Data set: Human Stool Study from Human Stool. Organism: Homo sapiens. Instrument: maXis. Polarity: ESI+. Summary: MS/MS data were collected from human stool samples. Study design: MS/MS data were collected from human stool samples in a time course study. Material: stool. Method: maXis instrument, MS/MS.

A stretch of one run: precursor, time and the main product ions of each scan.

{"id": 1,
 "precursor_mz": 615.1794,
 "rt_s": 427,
 "mz": [107.0544, 110.0678, 124.0776, 154.0904, 161.0652, 201.1755, 227.1773, 247.1767, 269.1417, 272.1076, 280.1038, 284.1101, 284.1872, 289.2087, 304.0345, 311.1006, 314.2041, 337.1661, 337.2136, 375.6773, 410.2458, 411.1723, 432.1466, 448.2650, 461.1417, 466.3254, 482.7270, 494.7455, 496.1303, 509.0577, 556.1587, 556.8152, 557.1638, 558.1828, 597.1973, 615.1791],
 "intensity": [5, 5, 4, 5, 4, 4, 4, 5, 4, 4, 5, 6, 5, 5, 5, 4, 5, 5, 5, 5, 5, 5, 4, 5, 4, 5, 4, 5, 4, 5, 15, 5, 5, 5, 5, 100]}

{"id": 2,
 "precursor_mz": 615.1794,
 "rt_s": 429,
 "mz": [110.0730, 119.0887, 120.0829, 128.1065, 136.0786, 148.0731, 155.0948, 188.0829, 212.1505, 215.0089, 217.1536, 221.1290, 224.1572, 237.1306, 245.0190, 253.1328, 259.0765, 265.1976, 267.1498, 269.0343, 289.2157, 319.1032, 347.1376, 354.1014, 387.1761, 403.6937, 407.2240, 423.1326, 437.3816, 438.8545, 458.1397, 463.1889, 492.1759, 542.1849, 556.1711, 615.1781],
 "intensity": [10, 12, 13, 10, 9, 13, 10, 11, 10, 10, 9, 20, 9, 11, 9, 11, 12, 11, 9, 10, 11, 10, 10, 11, 9, 10, 11, 10, 11, 11, 13, 11, 11, 9, 34, 100]}

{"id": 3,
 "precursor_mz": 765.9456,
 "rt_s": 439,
 "mz": [107.0482, 120.0835, 126.0940, 137.0284, 141.0997, 155.0823, 169.0972, 175.0805, 185.0933, 187.1101, 189.1267, 192.0744, 262.7750, 265.1681, 286.1732, 287.1803, 309.1961, 313.1252, 368.0569, 387.2292, 413.1535, 419.2444, 453.1946, 499.3205, 522.2692, 559.3857, 570.3480, 573.1242, 582.2158, 587.3801, 588.3824, 589.3768, 599.7175, 619.2084, 672.4576, 701.4411],
 "intensity": [17, 16, 16, 16, 18, 17, 58, 15, 19, 16, 35, 29, 17, 15, 100, 36, 22, 19, 15, 24, 21, 20, 16, 17, 15, 16, 16, 17, 16, 27, 15, 19, 17, 15, 17, 19]}

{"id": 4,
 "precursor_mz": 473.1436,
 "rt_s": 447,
 "mz": [95.0722, 121.1044, 128.0524, 135.0902, 137.0960, 149.1337, 151.1128, 157.1013, 160.1154, 162.0908, 165.0704, 169.1068, 175.1069, 180.1017, 186.1333, 189.1666, 214.0102, 217.0832, 221.1270, 221.1859, 246.0435, 317.2133, 321.2142, 327.1639, 333.0729, 342.2292, 347.1040, 356.1529, 361.1432, 377.2007, 385.7768, 386.1439, 397.2534, 419.2501, 462.1838, 473.1443],
 "intensity": [8, 8, 9, 8, 8, 11, 8, 8, 8, 9, 8, 9, 9, 9, 9, 8, 10, 9, 9, 9, 10, 8, 11, 9, 9, 9, 9, 9, 9, 8, 8, 9, 9, 8, 10, 100]}

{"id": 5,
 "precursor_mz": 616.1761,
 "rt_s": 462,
 "mz": [113.0364, 143.0477, 147.1516, 161.0627, 178.1716, 248.0559, 251.1177, 285.2172, 299.1432, 300.1275, 302.1696, 312.1466, 321.2589, 333.1925, 339.2206, 348.8323, 352.1458, 360.1856, 375.2071, 381.1996, 385.6797, 445.6811, 478.1963, 482.1556, 496.1486, 498.1500, 509.7806, 516.2277, 522.3155, 528.1602, 556.1479, 557.1653, 558.1683, 601.2431, 614.1790, 616.1765],
 "intensity": [3, 3, 3, 3, 3, 3, 4, 3, 3, 4, 3, 3, 3, 3, 5, 3, 3, 3, 3, 3, 4, 3, 3, 3, 4, 3, 4, 3, 3, 3, 4, 54, 14, 3, 20, 100]}

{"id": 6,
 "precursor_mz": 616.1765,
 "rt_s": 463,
 "mz": [136.0880, 180.1032, 201.0574, 210.0539, 231.0304, 288.7666, 328.1828, 332.9678, 348.6952, 365.2260, 401.1939, 411.0158, 428.1937, 437.1971, 474.9128, 497.1436, 498.1500, 499.1526, 504.7155, 515.4153, 535.9228, 539.1257, 541.2833, 542.1299, 543.1426, 555.1660, 556.1748, 556.3848, 557.1645, 558.1664, 559.1729, 598.1614, 601.2581, 602.2918, 614.1835, 616.1776],
 "intensity": [1, 1, 1, 1, 1, 1, 1, 1, 1, 1, 1, 1, 1, 2, 1, 1, 6, 2, 1, 1, 1, 1, 1, 1, 1, 4, 1, 1, 36, 20, 3, 1, 1, 1, 8, 100]}

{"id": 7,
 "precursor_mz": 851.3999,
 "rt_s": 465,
 "mz": [133.0901, 136.0717, 137.0612, 157.0841, 187.1219, 193.0357, 213.0809, 246.2028, 251.0609, 256.1351, 262.1021, 267.0882, 268.1190, 300.1584, 307.1169, 351.8012, 367.1903, 405.1530, 421.7355, 428.6501, 433.2469, 437.1934, 437.2546, 437.2899, 437.3301, 438.1978, 439.2033, 457.3271, 554.3186, 565.8107, 572.2642, 616.1921, 618.9126, 619.0412, 713.8419, 807.4214],
 "intensity": [5, 7, 6, 5, 5, 5, 5, 5, 5, 5, 6, 5, 5, 6, 5, 5, 5, 5, 5, 6, 5, 100, 8, 7, 5, 38, 8, 7, 6, 6, 5, 13, 6, 5, 5, 6]}

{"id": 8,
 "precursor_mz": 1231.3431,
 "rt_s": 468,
 "mz": [145.0970, 187.1408, 246.0966, 249.7616, 343.2228, 359.2179, 418.8418, 449.0693, 465.9306, 471.1886, 499.1397, 502.3705, 504.8150, 540.2886, 545.9169, 571.0707, 571.1743, 572.1838, 577.0859, 613.1628, 613.8241, 615.1711, 616.1714, 617.1808, 626.2673, 663.1275, 673.1465, 711.1246, 713.4005, 737.1411, 837.4669, 839.3892, 914.6020, 942.9641, 1010.4745, 1231.3533],
 "intensity": [10, 8, 9, 10, 9, 10, 10, 9, 9, 9, 11, 9, 10, 10, 10, 9, 15, 12, 9, 13, 12, 100, 40, 19, 10, 10, 9, 9, 10, 9, 10, 9, 10, 10, 10, 29]}

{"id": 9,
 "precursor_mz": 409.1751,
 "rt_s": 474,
 "mz": [113.0868, 119.1067, 125.0937, 135.1149, 140.9463, 156.0664, 173.9988, 177.1087, 210.1281, 211.1003, 212.0544, 215.1250, 228.1022, 235.1355, 245.0775, 247.0637, 247.0919, 247.1669, 253.0136, 272.0284, 274.8453, 283.2057, 293.1433, 295.1234, 303.1750, 309.2591, 339.2675, 340.2201, 355.2640, 356.2601, 357.2866, 368.2396, 371.0370, 394.1685, 399.1844, 409.1737],
 "intensity": [7, 5, 5, 6, 5, 5, 5, 5, 5, 5, 6, 5, 5, 6, 5, 5, 5, 7, 5, 6, 5, 5, 5, 5, 11, 9, 5, 9, 7, 5, 6, 6, 6, 6, 5, 100]}

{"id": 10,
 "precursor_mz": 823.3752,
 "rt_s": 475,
 "mz": [103.0552, 123.0461, 167.0758, 187.1092, 217.1619, 249.2651, 265.1678, 289.2387, 303.1133, 304.1657, 350.0464, 389.0470, 406.0486, 409.1727, 409.2530, 423.0621, 432.1700, 433.2486, 435.2610, 435.2939, 437.1920, 438.1951, 438.2653, 439.1982, 439.3028, 440.2040, 477.7082, 489.2071, 500.1223, 514.1553, 542.1975, 554.2797, 577.9925, 616.1868, 622.2335, 641.3740],
 "intensity": [3, 3, 3, 3, 3, 3, 2, 4, 4, 3, 2, 3, 2, 12, 2, 3, 2, 2, 6, 3, 100, 27, 2, 11, 3, 3, 2, 2, 2, 3, 2, 3, 3, 3, 3, 3]}

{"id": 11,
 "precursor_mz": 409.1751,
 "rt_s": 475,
 "mz": [95.0275, 95.0507, 100.1183, 108.9859, 109.0971, 119.0850, 130.0552, 142.1004, 145.0989, 147.1102, 150.1368, 158.8600, 173.1395, 175.1457, 177.1723, 191.9955, 201.1689, 205.1559, 206.0358, 215.0901, 218.7760, 232.9903, 237.1333, 247.1732, 251.1170, 256.9017, 314.0417, 327.1731, 327.2678, 337.2040, 337.2545, 338.8394, 346.1931, 355.2912, 358.2460, 409.1719],
 "intensity": [10, 10, 8, 11, 9, 16, 9, 9, 10, 8, 10, 10, 8, 10, 10, 9, 14, 9, 8, 9, 10, 8, 8, 9, 10, 9, 8, 9, 8, 11, 9, 10, 8, 9, 10, 100]}

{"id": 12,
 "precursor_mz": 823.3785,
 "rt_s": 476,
 "mz": [119.0829, 129.1029, 201.0878, 236.0509, 275.0728, 287.1601, 301.1745, 303.1217, 327.1443, 331.1275, 341.1779, 387.1855, 389.1765, 398.1249, 409.1754, 409.2467, 415.2001, 426.4420, 427.1771, 433.2583, 435.2699, 437.0815, 437.1922, 437.2852, 438.1963, 438.2864, 439.1856, 439.3083, 488.2141, 491.0996, 541.1660, 580.3223, 616.1741, 617.1826, 639.4979, 676.6984],
 "intensity": [3, 3, 4, 3, 4, 4, 4, 3, 3, 4, 3, 4, 4, 3, 12, 6, 4, 4, 4, 4, 8, 3, 100, 4, 37, 4, 8, 4, 3, 4, 3, 3, 4, 3, 3, 3]}

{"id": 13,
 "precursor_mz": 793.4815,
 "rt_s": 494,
 "mz": [119.0871, 120.0823, 121.0999, 133.0600, 137.1400, 163.1196, 227.1635, 243.1767, 267.1654, 279.1161, 282.1797, 285.1492, 311.1491, 331.1230, 351.0735, 355.4297, 367.6561, 379.2782, 380.2808, 397.0902, 423.9210, 437.1913, 438.1967, 439.1941, 453.1673, 476.2928, 481.6829, 483.3268, 494.4572, 544.7507, 559.1196, 654.1123, 668.7327, 691.1023, 730.0491, 774.2006],
 "intensity": [4, 4, 4, 4, 4, 4, 4, 4, 4, 4, 5, 4, 4, 4, 4, 4, 4, 28, 9, 4, 4, 100, 53, 8, 4, 4, 4, 4, 4, 6, 4, 4, 4, 5, 5, 5]}

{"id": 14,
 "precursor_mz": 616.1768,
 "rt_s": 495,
 "mz": [137.1028, 159.0830, 167.0758, 202.0812, 207.0878, 255.1142, 255.1492, 257.1252, 277.1172, 315.1323, 337.2240, 339.1663, 379.1793, 386.6982, 399.2361, 414.0869, 437.1889, 440.0869, 449.7301, 451.9839, 479.6609, 498.1424, 499.1625, 500.1657, 545.7812, 555.1767, 557.1625, 557.2407, 558.1629, 558.2610, 559.1722, 560.1648, 563.3909, 598.1650, 614.1799, 616.1744],
 "intensity": [4, 3, 3, 3, 3, 3, 2, 3, 3, 3, 4, 3, 3, 4, 3, 3, 3, 3, 3, 3, 3, 6, 2, 3, 3, 10, 63, 4, 19, 3, 7, 3, 3, 2, 11, 100]}

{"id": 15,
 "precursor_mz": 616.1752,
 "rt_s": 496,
 "mz": [119.0504, 124.0798, 137.9887, 189.0926, 215.1106, 231.9159, 253.1496, 257.0835, 276.1950, 301.1815, 307.2034, 311.3002, 321.2171, 325.7845, 327.1529, 346.2155, 394.1806, 427.2306, 437.1947, 468.8739, 470.0971, 478.2257, 480.6631, 498.1406, 516.1435, 522.3189, 555.1667, 556.1702, 557.1618, 557.2516, 557.2980, 558.1622, 559.1826, 614.1832, 614.3075, 616.1744],
 "intensity": [2, 2, 2, 3, 3, 2, 2, 2, 2, 2, 2, 3, 2, 2, 3, 3, 2, 3, 3, 2, 2, 3, 2, 2, 2, 2, 5, 5, 43, 4, 2, 10, 4, 11, 2, 100]}

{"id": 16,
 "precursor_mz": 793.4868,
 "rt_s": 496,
 "mz": [119.0851, 120.0566, 159.0907, 162.1160, 213.1443, 217.1299, 234.1188, 252.1009, 333.2681, 371.1675, 373.2268, 373.9875, 377.2703, 379.2799, 379.3398, 380.2847, 390.2440, 412.1560, 413.2406, 419.1791, 437.1921, 438.1955, 439.2008, 440.2003, 441.7234, 446.2762, 452.2547, 460.7359, 462.0210, 462.2689, 470.2091, 499.1585, 501.7621, 600.5646, 671.8262, 751.3665],
 "intensity": [3, 4, 4, 3, 3, 3, 3, 3, 3, 4, 3, 4, 5, 14, 4, 5, 3, 3, 3, 4, 100, 37, 8, 4, 4, 3, 3, 3, 3, 4, 4, 4, 4, 3, 3, 4]}

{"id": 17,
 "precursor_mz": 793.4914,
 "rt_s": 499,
 "mz": [124.0931, 136.0784, 153.0689, 194.1139, 201.1184, 231.1264, 235.0595, 257.1185, 303.1441, 307.0048, 333.1302, 338.6859, 339.2165, 347.0444, 352.0744, 367.1421, 377.2640, 378.2690, 379.2805, 384.2397, 391.1241, 398.1687, 423.0623, 437.1928, 438.1954, 439.1986, 441.9949, 453.1725, 475.1227, 476.2932, 493.0575, 499.2029, 545.2477, 590.0162, 596.2660, 650.7517],
 "intensity": [7, 6, 8, 6, 6, 6, 7, 6, 7, 6, 6, 7, 7, 6, 6, 6, 22, 6, 22, 6, 6, 6, 6, 100, 28, 9, 6, 6, 7, 6, 6, 6, 6, 6, 7, 7]}

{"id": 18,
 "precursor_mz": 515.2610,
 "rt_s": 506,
 "mz": [82.9750, 107.9488, 110.9767, 119.0899, 133.1079, 138.0542, 140.1171, 155.0015, 161.1339, 163.1457, 169.9606, 198.9571, 218.0154, 233.0434, 235.1145, 237.0661, 243.2143, 257.2143, 274.2495, 287.0526, 298.0472, 313.2131, 336.1046, 339.2313, 357.2790, 390.1460, 398.2284, 415.2734, 431.2439, 447.2370, 449.2585, 463.1584, 467.2661, 469.2529, 487.2605, 515.2635],
 "intensity": [9, 9, 10, 9, 10, 10, 8, 9, 9, 9, 11, 10, 9, 9, 9, 8, 9, 9, 9, 8, 9, 9, 9, 9, 10, 8, 9, 12, 10, 12, 21, 9, 9, 11, 16, 100]}

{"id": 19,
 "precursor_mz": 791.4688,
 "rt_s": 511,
 "mz": [110.0711, 122.0951, 216.1147, 233.0797, 284.2338, 286.0060, 303.1189, 343.0935, 371.1803, 372.7623, 375.2473, 377.2649, 378.2687, 379.2806, 417.2320, 419.2085, 421.9633, 437.1931, 437.2581, 438.1966, 439.1984, 463.1754, 509.0438, 533.1499, 536.2804, 607.9427, 611.0786, 731.4415],
 "intensity": [3, 2, 2, 2, 2, 2, 2, 2, 2, 2, 3, 99, 27, 7, 2, 3, 2, 100, 5, 28, 9, 2, 2, 2, 2, 2, 2, 2]}

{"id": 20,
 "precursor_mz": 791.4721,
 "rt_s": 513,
 "mz": [110.0710, 124.0753, 128.9332, 160.0875, 179.9079, 193.1209, 213.1326, 257.0260, 262.9940, 286.2009, 302.3036, 324.1151, 326.0391, 332.1077, 375.2457, 377.2206, 377.2656, 377.3141, 378.2195, 378.2662, 379.2747, 387.6604, 391.7138, 408.0178, 434.1773, 435.2657, 437.0150, 437.1916, 438.1952, 439.2021, 456.1816, 469.1405, 473.3374, 533.2234, 548.9716, 640.2974],
 "intensity": [3, 3, 3, 3, 3, 3, 3, 3, 4, 3, 3, 3, 4, 3, 4, 3, 100, 5, 3, 21, 11, 3, 3, 3, 3, 5, 3, 96, 28, 7, 3, 3, 4, 3, 3, 4]}

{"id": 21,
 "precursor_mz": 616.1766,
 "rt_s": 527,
 "mz": [98.0665, 109.0483, 120.0851, 141.9702, 147.1128, 148.1223, 201.1022, 217.9216, 243.0222, 245.0499, 248.0744, 250.2142, 257.2271, 265.1877, 268.0634, 270.1405, 293.9811, 294.0629, 326.9554, 337.2391, 342.0821, 351.1934, 359.6663, 361.1266, 416.2828, 427.0585, 437.2020, 470.2656, 495.9311, 498.1434, 542.1336, 555.1750, 557.1619, 557.2072, 558.1758, 616.1779],
 "intensity": [9, 9, 9, 10, 9, 10, 9, 9, 9, 10, 9, 9, 11, 9, 12, 9, 9, 11, 9, 11, 12, 9, 9, 10, 9, 9, 9, 12, 13, 19, 10, 14, 36, 12, 17, 100]}

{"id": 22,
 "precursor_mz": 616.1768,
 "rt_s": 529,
 "mz": [110.1031, 129.0530, 133.0647, 146.0899, 188.1099, 195.1206, 197.8707, 201.1161, 231.7979, 242.0903, 273.0810, 288.2122, 291.1928, 307.2314, 320.2579, 329.1939, 332.0065, 334.1360, 340.0225, 343.2409, 349.2311, 353.1216, 369.1178, 371.0297, 421.7715, 423.0216, 432.4150, 439.2204, 456.3178, 486.2225, 491.2629, 530.1346, 557.1591, 558.1674, 559.1702, 616.1796],
 "intensity": [10, 12, 11, 10, 10, 11, 10, 11, 12, 13, 10, 12, 11, 10, 12, 22, 10, 11, 12, 10, 12, 19, 14, 12, 11, 10, 12, 11, 13, 11, 11, 11, 24, 22, 12, 100]}

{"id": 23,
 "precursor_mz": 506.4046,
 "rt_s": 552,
 "mz": [104.1081, 104.1340, 105.1096, 112.0579, 117.0722, 132.1032, 133.1042, 139.0839, 199.1424, 201.0037, 209.0840, 213.1622, 218.0803, 219.1177, 228.9863, 267.0947, 276.1658, 294.2166, 299.7040, 300.1378, 313.9825, 328.0061, 331.2047, 336.2327, 346.3271, 357.2881, 357.9083, 367.2151, 384.2639, 421.1397, 427.1780, 431.3169, 481.8108, 490.2816, 492.5024, 506.4057],
 "intensity": [51, 4, 8, 5, 6, 15, 9, 5, 5, 5, 5, 5, 5, 5, 5, 4, 5, 5, 6, 5, 5, 5, 5, 5, 5, 4, 5, 5, 6, 5, 5, 4, 4, 5, 5, 100]}

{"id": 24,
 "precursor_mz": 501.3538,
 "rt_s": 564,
 "mz": [96.0963, 107.0853, 133.0648, 136.0772, 140.8970, 143.1259, 155.0081, 189.0354, 195.0054, 217.0656, 227.1113, 231.1177, 247.1740, 257.0614, 262.1666, 267.0815, 277.2005, 281.0927, 284.1169, 284.9350, 313.2817, 324.0292, 350.1772, 388.0995, 388.1582, 394.3192, 416.3112, 417.1066, 445.2680, 449.1367, 459.2442, 460.2629, 467.3090, 469.4169, 499.3695, 501.3547],
 "intensity": [8, 8, 8, 8, 7, 9, 8, 8, 8, 7, 7, 8, 8, 7, 8, 7, 7, 7, 8, 7, 8, 7, 7, 14, 8, 8, 8, 7, 8, 7, 9, 8, 7, 9, 13, 100]}

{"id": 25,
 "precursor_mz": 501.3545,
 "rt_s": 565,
 "mz": [104.1127, 134.1078, 143.8165, 159.1184, 173.0038, 176.1448, 184.0743, 185.0772, 186.0764, 189.1748, 213.1649, 217.0686, 247.9005, 250.1481, 290.2204, 296.0740, 297.1284, 311.9110, 325.1286, 327.9123, 345.2074, 349.1585, 349.1734, 361.2136, 362.1813, 374.2417, 382.6521, 407.1917, 419.2080, 427.1489, 469.3565, 479.1960, 486.2404, 496.3566, 499.3834, 501.3545],
 "intensity": [8, 6, 9, 7, 6, 6, 6, 6, 6, 6, 6, 7, 7, 6, 6, 6, 8, 7, 6, 6, 6, 6, 6, 6, 6, 6, 6, 6, 7, 6, 7, 6, 6, 6, 12, 100]}

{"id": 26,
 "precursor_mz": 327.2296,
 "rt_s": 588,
 "mz": [47.0258, 97.0987, 105.0710, 107.0857, 107.1040, 117.0677, 118.0724, 119.0906, 121.1013, 122.1042, 123.0835, 129.0645, 130.9957, 133.1131, 141.0742, 147.0793, 150.1397, 157.1026, 161.1312, 163.0770, 163.1506, 175.1467, 185.0991, 187.0051, 202.8993, 208.8761, 211.0143, 214.1618, 223.2209, 234.0859, 245.0472, 257.8304, 261.0385, 297.6979, 325.2097, 327.2291],
 "intensity": [6, 7, 6, 8, 6, 12, 6, 8, 7, 6, 6, 7, 7, 9, 6, 6, 6, 11, 7, 8, 7, 6, 7, 6, 6, 6, 7, 6, 8, 8, 7, 9, 8, 7, 15, 100]}

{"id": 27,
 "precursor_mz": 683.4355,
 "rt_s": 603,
 "mz": [111.0397, 111.1256, 167.0866, 202.0281, 223.1645, 230.1429, 257.2371, 273.2239, 275.1494, 285.1769, 287.2366, 307.1136, 307.2393, 309.2317, 321.2518, 335.1221, 344.6831, 351.2516, 353.2661, 356.2015, 380.0208, 382.1900, 401.1859, 409.2686, 410.0450, 437.2780, 439.2963, 439.3297, 448.1941, 455.1815, 471.2453, 550.3527, 573.3110, 681.3273, 681.5488, 683.4345],
 "intensity": [3, 3, 3, 3, 6, 4, 3, 3, 4, 3, 3, 3, 3, 4, 5, 4, 3, 4, 4, 5, 3, 4, 3, 3, 4, 4, 3, 4, 4, 3, 4, 4, 4, 4, 4, 100]}

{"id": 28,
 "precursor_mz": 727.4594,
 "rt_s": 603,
 "mz": [100.9916, 134.0988, 139.1168, 159.0735, 184.9801, 198.0613, 213.1623, 230.1158, 231.1149, 261.1476, 288.1385, 309.1198, 315.1884, 325.2150, 333.1781, 340.1918, 347.2045, 350.1623, 350.1925, 353.1826, 354.1657, 354.2738, 371.1645, 401.1859, 406.2501, 407.0879, 413.2189, 419.2737, 430.2197, 431.2458, 438.0265, 447.2772, 448.2068, 495.2282, 672.4153, 727.4597],
 "intensity": [5, 6, 8, 7, 5, 6, 9, 7, 5, 6, 8, 5, 5, 6, 5, 6, 5, 6, 6, 8, 9, 5, 8, 6, 6, 6, 8, 5, 7, 6, 6, 11, 6, 6, 6, 100]}

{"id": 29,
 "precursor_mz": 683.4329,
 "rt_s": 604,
 "mz": [100.8777, 123.1100, 131.0685, 140.0632, 157.1016, 173.1295, 204.0192, 229.2181, 246.0158, 247.2083, 250.9099, 254.1444, 267.9857, 269.0475, 276.1725, 276.1989, 292.2408, 295.1346, 299.2467, 309.0185, 311.7255, 319.2230, 343.1918, 361.1347, 377.2646, 385.2452, 390.3156, 414.2074, 462.7317, 484.1219, 492.3836, 522.5247, 605.3934, 644.0015, 681.4088, 683.4346],
 "intensity": [3, 3, 3, 3, 3, 4, 3, 3, 3, 8, 3, 3, 3, 3, 3, 5, 6, 3, 4, 3, 3, 3, 3, 3, 3, 3, 3, 3, 3, 3, 3, 3, 4, 4, 4, 100]}

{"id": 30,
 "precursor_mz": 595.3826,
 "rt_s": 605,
 "mz": [56.0392, 67.0348, 155.0109, 156.0758, 159.0360, 207.9792, 227.1794, 236.2428, 238.1943, 249.1907, 259.1152, 265.2271, 293.2076, 297.2464, 301.1395, 302.1421, 305.8784, 307.2235, 317.1087, 319.1737, 319.2255, 319.7248, 320.2284, 321.2350, 327.2525, 331.1749, 334.2895, 336.2010, 353.1562, 396.7512, 412.0402, 518.3892, 566.5255, 571.1573, 582.2446, 595.3806],
 "intensity": [4, 4, 4, 4, 5, 4, 4, 4, 4, 4, 4, 4, 6, 8, 37, 6, 4, 4, 6, 6, 68, 4, 19, 5, 4, 4, 4, 4, 4, 4, 5, 4, 4, 4, 4, 100]}
